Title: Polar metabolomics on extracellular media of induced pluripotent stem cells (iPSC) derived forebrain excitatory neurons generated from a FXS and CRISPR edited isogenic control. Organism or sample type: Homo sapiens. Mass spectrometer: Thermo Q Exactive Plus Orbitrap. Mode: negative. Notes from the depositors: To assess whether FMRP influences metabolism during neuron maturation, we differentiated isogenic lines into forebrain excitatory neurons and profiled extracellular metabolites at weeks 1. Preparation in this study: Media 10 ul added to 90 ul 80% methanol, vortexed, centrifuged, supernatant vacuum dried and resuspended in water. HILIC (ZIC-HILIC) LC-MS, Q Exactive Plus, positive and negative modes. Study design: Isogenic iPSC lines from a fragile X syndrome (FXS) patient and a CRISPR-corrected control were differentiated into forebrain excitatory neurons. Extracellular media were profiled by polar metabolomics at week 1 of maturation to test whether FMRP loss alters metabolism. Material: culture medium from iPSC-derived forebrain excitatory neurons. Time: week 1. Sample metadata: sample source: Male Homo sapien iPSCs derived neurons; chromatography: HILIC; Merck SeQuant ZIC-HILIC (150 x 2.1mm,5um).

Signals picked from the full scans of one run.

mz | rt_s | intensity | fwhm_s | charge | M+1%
204.052 | 24 | 5.3e4 | 16 | - | -
166.025 | 24 | 5.3e4 | 10 | - | -
163.050 | 24 | 5.0e4 | 16 | - | -
132.029 | 24 | 4.9e4 | 9 | - | -
151.014 | 24 | 4.8e4 | 13 | - | -
129.045 | 24 | 4.7e4 | 9 | - | -
178.054 | 24 | 4.6e4 | 6 | - | -
144.044 | 24 | 4.5e4 | 10 | - | -
173.065 | 24 | 4.4e4 | 10 | - | -
221.068 | 24 | 4.2e4 | 6 | - | -
163.025 | 24 | 4.2e4 | 9 | - | -
242.080 | 24 | 3.7e4 | 4 | - | -
140.034 | 24 | 3.1e4 | 7 | - | -
133.991 | 27 | 4.8e4 | 13 | - | -
139.006 | 28 | 5.9e4 | 66 | - | -
123.038 | 28 | 5.1e4 | 6 | - | -
137.939 | 28 | 4.9e4 | 25 | - | -
130.929 | 30 | 4.9e4 | 35 | - | -
135.044 | 30 | 4.1e4 | 7 | - | -
80.010 | 30 | 3.6e4 | 6 | - | -
171.102 | 31 | 5.1e4 | 67 | - | -
157.086 | 31 | 5.0e4 | 7 | - | -
178.081 | 31 | 3.9e4 | 7 | - | -
206.046 | 33 | 8.9e4 | 114 | - | -
165.091 | 33 | 6.2e4 | 121 | - | -
162.041 | 33 | 4.0e4 | 6 | - | -
192.041 | 33 | 4.0e4 | 9 | - | -
208.062 | 34 | 5.4e4 | 28 | - | -
178.054 | 34 | 4.6e4 | 7 | - | -
175.025 | 36 | 5.4e4 | 31 | - | -
129.045 | 36 | 5.3e4 | 29 | - | -
163.069 | 36 | 4.8e4 | 13 | - | -
190.081 | 36 | 4.4e4 | 9 | - | -
209.068 | 36 | 4.0e4 | 6 | - | -
165.018 | 37 | 5.0e4 | 6 | - | -
143.070 | 37 | 4.0e4 | 28 | - | -
174.086 | 39 | 5.5e4 | 17 | - | -
192.041 | 39 | 4.6e4 | 9 | - | -
178.025 | 39 | 3.8e4 | 26 | - | -
207.052 | 39 | 3.7e4 | 6 | - | -
163.025 | 39 | 3.2e4 | 7 | - | -
121.003 | 40 | 6.2e4 | 12 | - | -
124.014 | 40 | 5.6e4 | 39 | - | -
173.065 | 40 | 4.7e4 | 7 | - | -
99.055 | 40 | 4.3e4 | 10 | - | -
188.065 | 40 | 4.3e4 | 16 | - | -
182.056 | 40 | 3.4e4 | 9 | - | -
103.029 | 41 | 4.4e4 | 36 | - | -
163.050 | 41 | 4.0e4 | 9 | - | -
136.998 | 41 | 3.9e4 | 9 | - | -
84.044 | 43 | 5.6e4 | 13 | - | -
178.081 | 43 | 3.4e4 | 7 | - | -
167.107 | 43 | 3.1e4 | 7 | - | -
186.067 | 44 | 6.4e4 | 32 | - | -
190.081 | 44 | 5.3e4 | 19 | - | -
151.014 | 44 | 4.5e4 | 15 | - | -
211.081 | 44 | 4.5e4 | 10 | - | -
106.004 | 44 | 3.9e4 | 10 | - | -
126.066 | 44 | 3.9e4 | 7 | - | -
185.070 | 44 | 3.6e4 | 6 | - | -
80.010 | 44 | 3.5e4 | 6 | - | -
135.044 | 46 | 3.8e4 | 12 | - | -
133.991 | 46 | 3.1e4 | 6 | - | -
233.104 | 47 | 4.4e4 | 6 | - | -
129.018 | 49 | 1.2e5 | 121 | - | -
130.929 | 49 | 4.2e4 | 7 | - | -
168.077 | 50 | 4.8e4 | 15 | - | -
178.025 | 50 | 4.2e4 | 12 | - | -
112.984 | 52 | 4.1e4 | 9 | - | -
185.154 | 52 | 3.4e4 | 6 | - | -
123.038 | 55 | 4.7e4 | 6 | - | -
188.046 | 55 | 4.6e4 | 19 | - | -
121.003 | 56 | 4.9e4 | 13 | - | -
195.052 | 56 | 4.6e4 | 6 | - | -
175.098 | 56 | 4.0e4 | 12 | - | -
130.929 | 57 | 4.2e4 | 23 | - | -
182.056 | 57 | 4.1e4 | 9 | - | -
188.939 | 57 | 4.0e4 | 16 | - | -
99.925 | 57 | 3.7e4 | 10 | - | -
192.041 | 57 | 3.4e4 | 15 | - | -
113.023 | 57 | 3.1e4 | 12 | - | -
111.008 | 57 | 3.1e4 | 7 | - | -
163.025 | 59 | 4.5e4 | 9 | - | -
127.014 | 60 | 5.2e4 | 32 | - | -
151.039 | 60 | 4.2e4 | 28 | - | -
85.003 | 60 | 4.0e4 | 10 | - | -
148.087 | 60 | 3.5e4 | 6 | - | -
158.081 | 60 | 3.1e4 | 9 | - | -
192.088 | 62 | 5.1e4 | 17 | - | -
168.077 | 62 | 4.7e4 | 32 | - | -
126.055 | 62 | 4.6e4 | 17 | - | -
141.020 | 62 | 4.4e4 | 13 | - | -
202.109 | 62 | 3.8e4 | 6 | - | -
143.070 | 62 | 3.6e4 | 6 | - | -
165.030 | 62 | 3.2e4 | 7 | - | -
204.052 | 63 | 3.8e4 | 6 | - | -
165.018 | 63 | 3.7e4 | 6 | - | -
115.003 | 65 | 8.2e4 | 111 | - | -
144.044 | 65 | 5.3e4 | 23 | - | -
135.044 | 65 | 5.0e4 | 13 | - | -
99.055 | 65 | 4.6e4 | 17 | - | -
157.086 | 65 | 3.3e4 | 9 | - | -
80.010 | 65 | 3.3e4 | 6 | - | -
92.974 | 66 | 3.0e4 | 6 | - | -
107.037 | 68 | 1.4e5 | 4 | - | -
106.037 | 71 | 1.1e5 | 12 | - | -
106.043 | 71 | 1.0e5 | 45 | - | -
96.044 | 71 | 7.5e4 | 38 | - | -
164.057 | 71 | 6.9e4 | 22 | - | -
92.013 | 71 | 6.6e4 | 73 | - | -
155.045 | 71 | 6.5e4 | 63 | - | -
129.045 | 71 | 6.4e4 | 23 | - | -
192.077 | 71 | 6.0e4 | 38 | - | -
182.056 | 71 | 5.2e4 | 28 | - | -
192.088 | 71 | 5.1e4 | 22 | - | -
71.012 | 71 | 4.8e4 | 23 | - | -
163.025 | 71 | 4.8e4 | 12 | - | -
163.050 | 71 | 4.4e4 | 13 | - | -
178.081 | 71 | 3.5e4 | 6 | - | -
131.060 | 72 | 7.4e4 | 33 | - | -
204.052 | 72 | 5.2e4 | 6 | - | -
162.041 | 72 | 4.8e4 | 15 | - | -
166.025 | 72 | 4.0e4 | 10 | - | -
214.092 | 72 | 4.0e4 | 16 | - | -
192.041 | 72 | 4.0e4 | 12 | - | -
112.014 | 72 | 3.7e4 | 9 | - | -
262.085 | 72 | 3.3e4 | 4 | - | -
172.957 | 73 | 6.9e4 | 109 | - | -
171.030 | 73 | 4.8e4 | 45 | - | -
93.019 | 73 | 4.4e4 | 26 | - | -
95.979 | 73 | 4.3e4 | 23 | - | -
161.035 | 75 | 3.5e4 | 6 | - | -
153.066 | 76 | 5.2e4 | 77 | - | -
160.014 | 79 | 4.4e4 | 12 | - | -
167.045 | 79 | 4.4e4 | 16 | - | -
77.013 | 79 | 3.5e4 | 6 | - | -
170.072 | 81 | 8.3e4 | 45 | - | -
220.084 | 81 | 8.1e4 | 7 | - | -
120.032 | 81 | 6.7e4 | 67 | - | -
103.029 | 81 | 6.0e4 | 19 | - | -
151.014 | 81 | 5.0e4 | 70 | - | -
175.098 | 81 | 4.8e4 | 17 | - | -
204.052 | 81 | 4.7e4 | 13 | - | -
151.039 | 81 | 4.7e4 | 12 | - | -
85.003 | 81 | 4.6e4 | 7 | - | -
185.154 | 81 | 4.6e4 | 25 | - | -
122.966 | 81 | 4.4e4 | 10 | - | -
178.081 | 81 | 4.0e4 | 7 | - | -
171.030 | 81 | 4.0e4 | 9 | - | -
198.041 | 81 | 3.9e4 | 10 | - | -
188.939 | 81 | 3.7e4 | 10 | - | -
188.082 | 82 | 5.5e4 | 38 | - | -
112.003 | 82 | 5.4e4 | 44 | - | -
103.998 | 82 | 5.1e4 | 25 | - | -
85.039 | 82 | 4.8e4 | 42 | - | -
214.092 | 82 | 4.1e4 | 6 | - | -
219.052 | 82 | 3.8e4 | 6 | - | -
125.054 | 82 | 3.2e4 | 7 | - | -
224.068 | 82 | 3.0e4 | 4 | - | -
186.067 | 84 | 6.3e4 | 17 | - | -
145.059 | 84 | 5.5e4 | 7 | - | -
163.014 | 84 | 5.4e4 | 6 | - | -
194.056 | 84 | 5.2e4 | 55 | - | -
145.015 | 84 | 5.1e4 | 6 | - | -
221.068 | 84 | 5.0e4 | 16 | - | -
233.068 | 84 | 4.8e4 | 6 | - | -
143.070 | 84 | 4.5e4 | 13 | - | -
163.050 | 84 | 4.4e4 | 15 | - | -
160.087 | 84 | 4.3e4 | 6 | - | -
109.051 | 84 | 4.3e4 | 9 | - | -
232.120 | 84 | 3.7e4 | 7 | - | -
205.109 | 84 | 3.5e4 | 6 | - | -
91.012 | 84 | 3.4e4 | 6 | - | -
147.019 | 84 | 3.3e4 | 10 | - | -
206.068 | 85 | 6.3e4 | 35 | - | -
112.984 | 85 | 5.0e4 | 22 | - | -
248.973 | 85 | 4.1e4 | 4 | - | -
152.038 | 87 | 4.6e4 | 9 | - | -
268.925 | 87 | 3.8e4 | 26 | - | -
185.154 | 87 | 3.1e4 | 6 | - | -
73.016 | 91 | 9.8e4 | 115 | - | -
76.987 | 91 | 8.8e4 | 44 | - | -
72.008 | 91 | 7.0e4 | 48 | - | -
211.097 | 91 | 6.6e4 | 44 | - | -
147.075 | 91 | 6.5e4 | 31 | - | -
115.039 | 91 | 6.4e4 | 44 | - | -
124.039 | 91 | 6.2e4 | 90 | - | -
163.069 | 91 | 5.7e4 | 36 | - | -
135.044 | 91 | 5.2e4 | 10 | - | -
124.059 | 91 | 4.9e4 | 38 | - | -
228.100 | 91 | 4.7e4 | 4 | - | -
167.107 | 91 | 4.3e4 | 6 | - | -
130.929 | 91 | 4.2e4 | 26 | - | -
126.055 | 91 | 3.9e4 | 7 | - | -
117.020 | 92 | 2.6e5 | 31 | - | -
100.998 | 92 | 1.1e5 | 74 | - | -
214.109 | 92 | 7.5e4 | 48 | - | -
216.052 | 92 | 5.5e4 | 13 | - | -
123.038 | 92 | 5.4e4 | 50 | - | -
214.092 | 92 | 5.4e4 | 20 | - | -
179.093 | 92 | 5.3e4 | 74 | - | -
188.046 | 92 | 5.2e4 | 9 | - | -
168.077 | 92 | 5.0e4 | 9 | - | -
160.087 | 92 | 4.9e4 | 13 | - | -
192.041 | 92 | 4.9e4 | 16 | - | -
208.062 | 92 | 4.6e4 | 15 | - | -
154.025 | 92 | 4.6e4 | 9 | - | -
163.025 | 92 | 4.6e4 | 16 | - | -
136.039 | 92 | 4.2e4 | 10 | - | -
211.062 | 92 | 4.2e4 | 16 | - | -
165.030 | 92 | 4.1e4 | 7 | - | -
94.037 | 92 | 4.0e4 | 10 | - | -
231.063 | 92 | 3.7e4 | 4 | - | -
133.991 | 92 | 3.6e4 | 7 | - | -
151.025 | 92 | 3.6e4 | 6 | - | -
106.045 | 92 | 3.5e4 | 6 | - | -
106.004 | 92 | 3.4e4 | 6 | - | -
298.106 | 92 | 3.1e4 | 4 | - | -
165.066 | 92 | 3.0e4 | 6 | - | -
107.048 | 92 | 3.0e4 | 7 | - | -
106.036 | 94 | 8.7e4 | 10 | - | -
84.044 | 94 | 6.9e4 | 65 | - | -
109.051 | 94 | 6.8e4 | 16 | - | -
188.939 | 94 | 4.6e4 | 10 | - | -
106.043 | 95 | 1.0e5 | 23 | - | -
117.928 | 95 | 5.5e4 | 33 | - | -
110.071 | 95 | 4.9e4 | 31 | - | -
107.060 | 97 | 5.8e4 | 63 | - | -
71.012 | 97 | 4.4e4 | 29 | - | -
85.998 | 97 | 4.2e4 | 6 | - | -
224.069 | 97 | 3.9e4 | 4 | - | -
106.075 | 97 | 3.6e4 | 6 | - | -
160.014 | 97 | 3.6e4 | 6 | - | -
233.104 | 97 | 3.3e4 | 4 | - | -
139.006 | 98 | 5.7e4 | 6 | - | -
158.081 | 98 | 3.4e4 | 9 | - | -
125.054 | 101 | 5.5e4 | 6 | - | -
72.008 | 101 | 5.3e4 | 17 | - | -
112.984 | 101 | 4.6e4 | 12 | - | -
143.070 | 101 | 4.4e4 | 15 | - | -
188.046 | 101 | 4.3e4 | 6 | - | -
175.098 | 101 | 4.3e4 | 7 | - | -
147.019 | 101 | 4.0e4 | 6 | - | -
106.036 | 103 | 9.3e4 | 17 | - | -
151.039 | 104 | 4.2e4 | 17 | - | -
103.998 | 107 | 3.6e4 | 9 | - | -
223.083 | 107 | 3.2e4 | 4 | - | -
124.014 | 108 | 6.6e4 | 32 | - | -
164.057 | 108 | 6.3e4 | 42 | - | -
127.014 | 108 | 5.8e4 | 44 | - | -
163.070 | 108 | 5.0e4 | 17 | - | -
93.027 | 108 | 4.9e4 | 9 | - | -
117.020 | 110 | 2.9e5 | 25 | - | -
181.051 | 110 | 8.9e4 | 20 | - | -
238.085 | 110 | 8.4e4 | 6 | - | -
197.057 | 110 | 8.2e4 | 22 | - | -
96.044 | 110 | 8.0e4 | 33 | - | -
141.020 | 110 | 7.9e4 | 20 | - | -
217.084 | 110 | 7.4e4 | 16 | - | -
131.060 | 110 | 7.1e4 | 29 | - | -
199.081 | 110 | 6.7e4 | 13 | - | -
216.052 | 110 | 6.3e4 | 12 | - | -
201.041 | 110 | 6.3e4 | 16 | - | -
187.098 | 110 | 6.2e4 | 22 | - | -
192.077 | 110 | 6.1e4 | 32 | - | -
144.044 | 110 | 5.8e4 | 12 | - | -
171.030 | 110 | 5.8e4 | 28 | - | -
174.086 | 110 | 5.7e4 | 6 | - | -
175.025 | 110 | 5.6e4 | 65 | - | -
182.056 | 110 | 5.6e4 | 13 | - | -
174.030 | 110 | 5.6e4 | 67 | - | -
190.081 | 110 | 5.5e4 | 25 | - | -
160.087 | 110 | 5.4e4 | 7 | - | -
165.030 | 110 | 5.1e4 | 6 | - | -
245.079 | 110 | 4.9e4 | 6 | - | -
188.065 | 110 | 4.8e4 | 9 | - | -
103.029 | 110 | 4.7e4 | 22 | - | -
211.062 | 110 | 4.4e4 | 6 | - | -
211.081 | 110 | 4.2e4 | 7 | - | -
148.014 | 110 | 3.7e4 | 6 | - | -
229.092 | 110 | 3.6e4 | 6 | - | -
229.109 | 110 | 3.5e4 | 6 | - | -
136.039 | 110 | 3.4e4 | 7 | - | -
473.283 | 111 | 7.6e4 | 10 | 1 | 35
173.065 | 111 | 3.8e4 | 15 | - | -
421.227 | 112 | 7.8e4 | 10 | 1 | 23
309.175 | 113 | 1.1e5 | 9 | 1 | 13
171.102 | 113 | 6.3e4 | 26 | - | -
299.149 | 113 | 6.1e4 | 9 | - | -
137.939 | 113 | 5.7e4 | 71 | - | -
90.970 | 113 | 5.5e4 | 73 | - | -
353.201 | 113 | 5.1e4 | 10 | - | -
158.081 | 113 | 4.2e4 | 7 | - | -
279.164 | 113 | 3.8e4 | 12 | - | -
165.040 | 114 | 1.6e5 | 14 | - | -
350.126 | 114 | 3.4e4 | 9 | - | -
303.233 | 116 | 1.2e5 | 10 | 1 | 23
106.036 | 116 | 1.0e5 | 17 | - | -
107.031 | 116 | 5.4e4 | 41 | - | -
206.068 | 116 | 5.4e4 | 15 | - | -
275.169 | 116 | 4.9e4 | 7 | - | -
313.079 | 116 | 3.9e4 | 11 | - | -
225.077 | 116 | 3.8e4 | 9 | - | -
106.044 | 117 | 1.1e5 | 9 | - | -
160.070 | 117 | 9.4e4 | 6 | - | -
76.987 | 117 | 8.7e4 | 6 | - | -
269.249 | 117 | 8.0e4 | 12 | 1 | 29
109.051 | 117 | 7.4e4 | 9 | - | -
168.041 | 117 | 7.1e4 | 10 | - | -
129.045 | 117 | 6.1e4 | 9 | - | -
93.019 | 117 | 5.3e4 | 7 | - | -
305.249 | 117 | 5.0e4 | 10 | - | -
108.027 | 117 | 5.0e4 | 6 | - | -
267.233 | 117 | 4.5e4 | 9 | 1 | 16
85.039 | 117 | 4.2e4 | 7 | - | -
221.068 | 117 | 4.0e4 | 3 | - | -
99.055 | 117 | 4.0e4 | 9 | - | -
447.135 | 117 | 3.5e4 | 7 | - | -
251.202 | 119 | 2.6e5 | 10 | 1 | 18
249.186 | 119 | 2.3e5 | 8 | 1 | 15
269.131 | 119 | 1.2e5 | 10 | 1 | 27
297.244 | 119 | 9.0e4 | 12 | - | -
497.167 | 119 | 6.4e4 | 6 | - | -
83.032 | 119 | 6.3e4 | 7 | - | -
277.217 | 119 | 5.9e4 | 9 | - | -
295.228 | 119 | 5.9e4 | 10 | - | -
239.202 | 119 | 4.8e4 | 9 | - | -
139.006 | 119 | 4.1e4 | 17 | - | -
126.055 | 119 | 4.1e4 | 17 | - | -
530.103 | 119 | 4.3e4 | 4 | - | -
299.259 | 119 | 3.6e4 | 10 | - | -
494.145 | 119 | 3.5e4 | 7 | - | -
241.217 | 120 | 2.6e5 | 11 | 1 | 13
225.186 | 120 | 1.2e5 | 7 | 1 | 16
254.221 | 120 | 1.1e5 | 9 | 1 | 21
252.073 | 120 | 1.0e5 | 8 | - | -
268.068 | 120 | 6.6e4 | 6 | - | -
353.049 | 120 | 5.6e4 | 7 | - | -
220.084 | 120 | 5.5e4 | 9 | - | -
188.082 | 120 | 5.2e4 | 7 | - | -
269.080 | 120 | 4.4e4 | 4 | - | -
243.088 | 120 | 4.2e4 | 6 | - | -
285.135 | 120 | 3.7e4 | 4 | - | -
313.130 | 120 | 3.6e4 | 3 | - | -
705.234 | 121 | 2.3e5 | 6 | - | -
352.076 | 121 | 1.6e5 | 7 | 1 | 25
241.072 | 121 | 1.5e5 | 10 | 2 | 34
269.212 | 121 | 1.0e5 | 11 | - | -
223.170 | 121 | 5.5e4 | 3 | - | -
269.103 | 121 | 4.0e4 | 3 | - | -
243.063 | 121 | 3.3e4 | 3 | - | -
293.213 | 121 | 3.1e4 | 9 | - | -
254.080 | 121 | 3.1e4 | 4 | - | -
232.120 | 121 | 3.1e4 | 3 | - | -
267.197 | 123 | 6.1e4 | 3 | - | -
367.065 | 123 | 1.7e5 | 7 | - | -
223.028 | 123 | 7.5e4 | 13 | - | -
78.955 | 124 | 2.7e5 | 8 | - | -
269.140 | 124 | 2.7e5 | 7 | - | -
679.217 | 125 | 1.2e5 | 6 | - | -
104.254 | 126 | 2.8e5 | 6 | - | -
253.145 | 126 | 2.1e5 | 8 | - | -
135.049 | 126 | 1.9e5 | 10 | - | -
104.365 | 126 | 9.6e4 | 7 | - | -
263.033 | 126 | 1.6e5 | 6 | - | -
484.124 | 127 | 2.6e5 | 8 | - | -
104.141 | 127 | 2.1e5 | 10 | - | -
117.284 | 127 | 1.9e5 | 10 | - | -
482.109 | 127 | 1.8e5 | 8 | - | -
211.134 | 127 | 1.4e5 | 11 | - | -
185.046 | 127 | 1.3e5 | 6 | - | -
490.111 | 127 | 1.9e5 | 14 | - | -
78.956 | 129 | 3.0e5 | 10 | - | -
115.014 | 129 | 1.6e5 | 4 | - | -
97.161 | 129 | 1.3e5 | 10 | - | -
118.004 | 129 | 1.1e5 | 6 | - | -
469.459 | 129 | 1.7e5 | 10 | - | -
104.024 | 130 | 1.6e5 | 6 | - | -
123.030 | 130 | 9.7e4 | 14 | - | -
97.162 | 130 | 8.5e4 | 7 | - | -
339.200 | 130 | 1.1e5 | 24 | - | -
454.115 | 131 | 2.1e5 | 7 | - | -
297.153 | 131 | 8.5e4 | 26 | - | -
72.992 | 131 | 6.4e4 | 17 | - | -
406.175 | 131 | 6.1e4 | 6 | - | -
679.218 | 132 | 9.2e4 | 6 | - | -
242.068 | 132 | 4.5e4 | 7 | - | -
569.057 | 133 | 1.3e5 | 16 | - | -
73.016 | 133 | 9.6e4 | 24 | - | -
553.114 | 133 | 6.9e4 | 7 | - | -
236.078 | 133 | 5.6e4 | 2 | - | -
281.044 | 133 | 5.4e4 | 10 | - | -
221.082 | 134 | 9.1e4 | 6 | - | -
101.023 | 134 | 7.1e4 | 6 | - | -
241.217 | 134 | 6.9e4 | 20 | - | -
240.100 | 134 | 6.7e4 | 7 | - | -
269.212 | 134 | 4.3e4 | 21 | - | -
94.003 | 136 | 3.1e5 | 40 | - | -
111.055 | 136 | 2.7e5 | 72 | - | -
113.034 | 136 | 1.7e5 | 67 | - | -
